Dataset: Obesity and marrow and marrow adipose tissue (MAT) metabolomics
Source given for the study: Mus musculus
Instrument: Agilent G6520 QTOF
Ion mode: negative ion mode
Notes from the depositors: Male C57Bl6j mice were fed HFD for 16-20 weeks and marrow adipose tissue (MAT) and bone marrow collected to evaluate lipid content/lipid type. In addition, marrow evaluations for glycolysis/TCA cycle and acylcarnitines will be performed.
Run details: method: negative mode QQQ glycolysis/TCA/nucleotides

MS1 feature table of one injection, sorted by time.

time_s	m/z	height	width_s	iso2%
387	501.269	8.5e2	16	-
387	529.288	7.6e2	44	-
388	331.103	9.7e2	12	-
389	332.922	8.3e2	16	-
389	136.937	7.9e2	34	-
389	318.066	7.1e2	6	-
391	299.209	6.8e2	14	-
393	317.095	8.5e2	72	-
394	297.032	1.1e3	62	-
394	325.186	9.2e2	102	-
394	313.912	9.0e2	9	-
395	341.039	1.1e3	15	-
397	330.976	1.1e3	10	-
397	587.350	8.0e2	40	-
397	269.249	7.1e2	22	-
399	337.902	7.8e2	79	-
399	331.097	7.5e2	6	-
400	198.956	8.0e2	23	-
400	501.264	7.6e2	16	-
400	153.870	6.6e2	29	-
401	347.090	1.1e3	7	-
404	313.910	1.0e3	33	-
404	177.041	9.1e2	10	-
404	262.066	8.5e2	12	-
404	389.028	8.3e2	6	-
405	347.093	1.3e3	52	-
405	461.269	7.6e2	10	-
406	128.036	1.1e3	33	-
406	297.030	8.5e2	14	-
406	489.284	7.3e2	17	-
406	502.258	7.0e2	20	-
406	340.041	7.0e2	83	-
408	326.023	1.1e3	8	-
409	472.243	7.0e2	12	-
410	250.043	1.2e3	9	-
410	330.973	9.2e2	6	-
410	389.020	6.7e2	26	-
411	311.169	8.8e2	10	-
412	330.092	7.5e2	20	-
412	318.069	7.5e2	7	-
413	343.106	7.0e2	6	-
414	212.932	1.0e3	38	-
414	257.929	1.0e3	46	-
415	331.102	1.0e3	21	-
417	335.907	8.0e2	19	-
418	330.089	7.1e2	14	-
419	270.900	9.0e2	9	-
419	430.979	7.8e2	52	-
420	396.867	9.0e2	140	-
420	370.872	7.3e2	13	-
423	198.957	7.6e2	36	-
424	230.991	8.1e2	8	-
425	177.041	1.1e3	21	-
426	180.992	9.1e2	43	-
426	275.104	7.7e2	15	-
427	489.285	8.4e2	6	-
427	365.892	8.1e2	126	-
427	390.132	7.4e2	96	-
430	297.032	9.6e2	43	-
430	280.986	9.2e2	25	-
430	335.905	8.3e2	8	-
430	269.250	7.4e2	45	-
431	299.204	1.0e3	62	-
431	253.018	9.7e2	9	-
433	331.100	1.2e3	9	-
433	346.097	7.4e2	69	-
434	59.015	1.1e3	42	-
436	326.023	1.2e3	25	-
436	253.021	1.1e3	7	-
436	461.268	7.7e2	23	-
437	272.886	1.1e3	144	-
437	265.150	9.9e2	124	-
437	335.908	7.9e2	16	-
439	311.911	1.2e3	79	-
439	529.290	8.1e2	84	-
440	119.019	1.2e3	4	-
440	330.974	1.2e3	11	-
441	326.028	1.1e3	25	-
442	365.033	8.4e2	77	-
442	587.353	6.8e2	20	-
444	488.270	7.0e2	14	-
445	177.042	1.1e3	31	-
446	330.979	1.2e3	14	-
446	257.929	1.1e3	29	-
446	331.099	9.3e2	6	-
446	195.033	7.0e2	8	-
447	275.105	8.1e2	14	-
449	270.902	6.8e2	28	-
450	250.040	1.3e3	36	-
451	332.919	1.1e3	64	-
451	486.252	8.7e2	33	-
451	346.098	7.1e2	21	-
452	276.935	7.3e2	33	-
453	177.044	1.0e3	8	-
454	253.219	9.8e2	46	-
455	225.079	7.5e2	14	-
455	403.000	6.9e2	72	-
456	326.025	1.1e3	32	-
457	171.140	1.2e3	198	-
458	180.991	1.1e3	70	-
458	489.279	8.1e2	29	-
459	330.975	1.2e3	20	-
459	290.910	1.0e3	59	-
459	198.957	8.1e2	27	-
459	270.900	7.5e2	16	-
460	304.065	1.1e3	102	-
460	331.103	1.1e3	40	-
460	503.274	1.0e3	59	-
462	253.021	1.2e3	9	-
462	313.912	1.0e3	44	-
463	472.245	8.1e2	37	-
464	335.904	8.9e2	33	-
465	461.270	7.7e2	25	45
465	515.283	7.2e2	38	-
467	297.030	1.2e3	26	-
467	157.128	8.3e2	7	-
468	317.095	9.7e2	27	-
468	280.986	8.6e2	60	-
469	430.977	7.7e2	51	-
469	461.265	7.4e2	11	-
470	275.105	9.1e2	23	-
470	502.257	7.0e2	12	-
471	291.101	6.7e2	24	-
472	341.036	1.3e3	91	-
472	488.271	7.1e2	18	-
473	250.044	1.2e3	8	-
473	177.043	1.2e3	47	-
473	293.182	9.2e2	46	-
473	325.186	9.1e2	27	-
473	515.289	7.5e2	4	-
474	501.265	9.3e2	83	-
474	624.324	8.7e2	55	-
476	311.170	9.8e2	15	-
477	346.094	6.8e2	28	-
478	257.929	1.0e3	10	-
478	195.035	8.4e2	27	-
481	313.911	1.1e3	26	-
481	318.066	9.1e2	42	-
481	338.899	7.4e2	101	-
481	527.278	6.7e2	39	-
483	269.248	7.6e2	22	-
485	390.127	7.7e2	16	-
486	515.279	7.0e2	23	-
487	253.022	1.2e3	10	-
488	330.091	7.6e2	30	-
488	430.980	6.9e2	21	-
489	297.035	9.2e2	16	-
489	502.255	8.0e2	18	-
490	212.934	9.8e2	18	-
490	335.905	8.4e2	9	-
491	250.039	1.1e3	5	-
491	346.093	7.2e2	8	-
491	276.933	7.0e2	18	-
493	304.066	1.2e3	56	-
493	275.107	9.9e2	38	-
493	529.291	8.8e2	46	-
494	365.034	9.2e2	62	-
494	290.070	8.4e2	22	-
495	503.277	9.2e2	28	-
495	211.063	7.0e2	41	-
495	251.035	6.9e2	20	-
496	390.133	7.9e2	13	-
497	461.266	6.8e2	9	-
498	289.091	6.7e2	12	-
499	389.021	9.1e2	30	-
500	389.125	1.2e3	21	-
500	489.277	1.1e3	45	-
500	325.189	9.8e2	6	-
501	196.905	7.2e2	23	-
502	372.139	1.0e3	88	-
502	293.182	8.4e2	41	-
502	291.099	7.9e2	10	-
502	394.973	7.5e2	10	-
502	515.282	6.9e2	23	-
503	289.913	1.3e3	6	-
503	275.104	7.7e2	14	-
503	472.243	6.9e2	21	-
504	421.229	1.0e3	111	-
504	503.271	8.3e2	9	-
504	198.957	7.3e2	19	-
505	230.989	1.1e3	48	-
505	488.273	7.6e2	25	-
507	253.221	7.7e2	39	-
507	365.894	6.8e2	16	-
508	332.922	9.7e2	10	-
509	332.918	9.9e2	30	-
509	486.257	8.8e2	12	-
509	335.906	7.2e2	12	-
510	253.018	1.1e3	28	-
510	624.326	8.4e2	71	-
510	370.871	8.1e2	66	-
511	415.179	7.6e2	38	-
512	290.911	1.2e3	15	-
513	311.909	1.2e3	12	-
513	269.252	8.8e2	32	-
514	180.992	1.2e3	76	-
514	341.038	1.1e3	12	-
514	503.275	8.8e2	20	-
516	389.122	1.2e3	12	-
516	489.279	8.2e2	8	-
